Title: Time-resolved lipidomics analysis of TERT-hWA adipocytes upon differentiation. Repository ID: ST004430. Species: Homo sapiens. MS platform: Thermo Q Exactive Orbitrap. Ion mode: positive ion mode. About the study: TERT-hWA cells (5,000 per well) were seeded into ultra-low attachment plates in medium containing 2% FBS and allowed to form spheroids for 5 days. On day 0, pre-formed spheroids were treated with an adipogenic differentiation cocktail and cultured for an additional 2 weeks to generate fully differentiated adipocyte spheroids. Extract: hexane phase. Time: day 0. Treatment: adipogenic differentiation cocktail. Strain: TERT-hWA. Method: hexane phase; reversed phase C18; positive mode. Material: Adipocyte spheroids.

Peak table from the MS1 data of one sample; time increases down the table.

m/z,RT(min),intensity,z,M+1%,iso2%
295.1901,28.36,7.9e4,-,-,-
585.4765,28.36,6.0e4,-,-,-
360.2016,28.36,5.2e4,-,-,-
400.2336,28.40,1.0e5,-,-,-
351.1783,28.40,7.1e4,-,-,-
272.2225,28.40,5.9e4,-,-,-
304.2124,28.40,5.5e4,-,-,-
272.1860,28.45,2.2e5,-,-,-
479.3937,28.45,1.3e5,-,-,-
295.1157,28.49,1.3e5,-,-,-
262.1654,28.49,1.2e5,-,-,-
364.2336,28.49,8.5e4,-,-,-
311.2948,28.49,6.1e4,-,-,-
268.1992,28.49,5.2e4,-,-,-
418.2439,28.49,4.9e4,-,-,-
328.2486,28.49,4.9e4,-,-,-
294.1552,28.53,2.1e5,-,-,-
322.2956,28.53,5.5e4,-,-,-
317.3054,28.58,1.1e5,-,-,-
587.5494,28.58,5.4e4,-,-,-
371.8852,28.58,4.6e4,-,-,-
527.4357,28.62,1.5e5,-,-,-
260.1498,28.62,1.0e5,-,-,-
541.4512,28.62,7.3e4,-,-,-
273.1390,28.62,5.8e4,-,-,-
559.5183,28.62,5.7e4,-,-,-
468.8727,28.62,5.4e4,-,-,-
551.5150,28.62,5.4e4,-,-,-
307.1520,28.62,5.2e4,-,-,-
538.8006,28.62,5.1e4,-,-,-
399.3474,28.67,6.5e4,-,-,-
297.2056,28.67,5.5e4,-,-,-
293.1731,28.71,1.3e5,-,-,-
287.1478,28.71,4.9e4,-,-,-
453.3986,28.76,9.5e4,-,-,-
402.8249,28.76,8.6e4,-,-,-
463.1316,28.76,6.2e4,-,-,-
286.1653,28.76,5.6e4,-,-,-
688.5215,28.76,5.6e4,-,-,-
263.0819,28.76,5.6e4,-,-,-
336.2383,28.76,5.6e4,-,-,-
267.2688,28.76,5.2e4,-,-,-
279.1435,28.76,4.7e4,-,-,-
330.9003,28.80,1.9e5,-,-,-
304.2125,28.80,5.5e4,-,-,-
536.8037,28.80,5.3e4,-,-,-
391.2642,28.84,5.3e4,-,-,-
276.2619,28.84,4.5e4,-,-,-
274.8817,28.89,1.2e5,-,-,-
316.1755,28.89,8.9e4,-,-,-
348.2022,28.89,6.6e4,-,-,-
261.1313,28.89,6.0e4,-,-,-
307.3042,28.89,4.9e4,-,-,-
311.1846,28.93,9.6e4,-,-,-
376.2335,28.93,9.4e4,-,-,-
429.8441,28.93,5.6e4,-,-,-
560.4238,28.93,5.5e4,-,-,-
284.2223,28.93,5.0e4,-,-,-
557.4462,28.98,8.1e4,-,-,-
352.2336,28.98,5.8e4,-,-,-
363.2310,28.98,5.5e4,-,-,-
540.4480,29.02,2.3e5,-,-,-
271.1156,29.02,2.1e5,-,-,-
353.1940,29.02,5.1e4,-,-,-
374.2176,29.02,4.8e4,-,-,-
274.1887,29.06,8.4e4,-,-,-
408.3326,29.06,5.7e4,-,-,-
554.1768,29.11,1.2e5,1,46,-
290.1960,29.11,6.2e4,-,-,-
300.2171,29.11,6.2e4,-,-,-
454.2935,29.11,5.4e4,-,-,-
389.1124,29.11,5.2e4,-,-,-
493.8945,29.11,4.7e4,-,-,-
276.1447,29.15,6.9e4,-,-,-
309.2840,29.15,6.3e4,-,-,-
272.2588,29.15,5.9e4,-,-,-
329.2105,29.15,5.0e4,-,-,-
291.1569,29.15,4.6e4,-,-,-
314.1964,29.20,1.4e5,-,-,-
276.8788,29.20,8.1e4,-,-,-
310.2006,29.20,6.5e4,-,-,-
416.3744,29.20,5.9e4,-,-,-
307.1521,29.24,6.3e4,-,-,-
389.2687,29.24,5.5e4,-,-,-
276.2620,29.24,4.7e4,-,-,-
402.3582,29.28,6.8e4,-,-,-
332.8401,29.28,5.5e4,-,-,-
524.8348,29.33,6.8e4,-,-,-
322.2957,29.33,6.3e4,-,-,-
439.3831,29.37,1.7e5,-,-,-
468.8727,29.37,6.0e4,-,-,-
367.2103,29.37,5.9e4,-,-,-
286.1653,29.37,5.4e4,-,-,-
260.1941,29.42,1.0e5,-,-,-
455.3140,29.42,6.3e4,-,-,-
307.3045,29.42,5.0e4,-,-,-
364.2568,29.42,4.9e4,-,-,-
409.3727,29.50,8.7e4,-,-,-
279.1211,29.50,6.9e4,-,-,-
291.8718,29.50,5.9e4,-,-,-
